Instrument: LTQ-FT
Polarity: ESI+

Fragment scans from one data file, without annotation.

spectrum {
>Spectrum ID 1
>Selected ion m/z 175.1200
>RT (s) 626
m/z        Abund
158.0744   100
157.0122   75
115.9972   51
130.0108   38
69.9706    7
111.9239   6
114.1303   5
}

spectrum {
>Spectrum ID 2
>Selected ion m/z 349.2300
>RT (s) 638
m/z        Abund
175.0815   100
}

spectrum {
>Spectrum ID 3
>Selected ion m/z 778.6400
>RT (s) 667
m/z        Abund
694.3438   100
526.6294   63
610.5312   57
542.5930   44
626.4385   16
458.5535   11
290.7886   5
}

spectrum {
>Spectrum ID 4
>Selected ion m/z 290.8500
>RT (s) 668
m/z        Abund
206.7941   100
}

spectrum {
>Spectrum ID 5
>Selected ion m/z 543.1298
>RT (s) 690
m/z        Abund
381.0752   100
363.0863   6
}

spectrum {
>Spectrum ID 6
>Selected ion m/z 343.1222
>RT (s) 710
m/z        Abund
324.9914   100
326.0138   7
288.9050   6
180.9768   6
162.8175   5
}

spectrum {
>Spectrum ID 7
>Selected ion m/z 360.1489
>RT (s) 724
m/z        Abund
324.8884   100
342.8500   39
288.9616   14
180.0354   11
306.7623   7
324.1738   7
162.9117   5
126.9618   5
258.9596   4
198.1148   4
144.9749   3
}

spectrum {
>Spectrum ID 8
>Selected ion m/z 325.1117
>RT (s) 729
m/z        Abund
288.7937   100
271.0564   26
162.9235   14
258.9709   12
144.9391   11
253.0486   10
126.9880   8
307.1252   7
268.1541   4
247.0192   3
}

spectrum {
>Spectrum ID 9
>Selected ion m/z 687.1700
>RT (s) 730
m/z        Abund
525.1342   100
363.1051   8
526.2526   4
}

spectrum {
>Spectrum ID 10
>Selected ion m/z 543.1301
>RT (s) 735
m/z        Abund
381.1073   100
363.1134   19
}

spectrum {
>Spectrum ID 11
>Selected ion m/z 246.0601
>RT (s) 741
m/z        Abund
173.9600   100
227.9847   23
}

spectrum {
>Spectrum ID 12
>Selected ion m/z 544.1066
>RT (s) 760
m/z        Abund
351.9760   100
500.1303   60
259.9230   23
525.8953   10
290.0407   6
277.7983   4
}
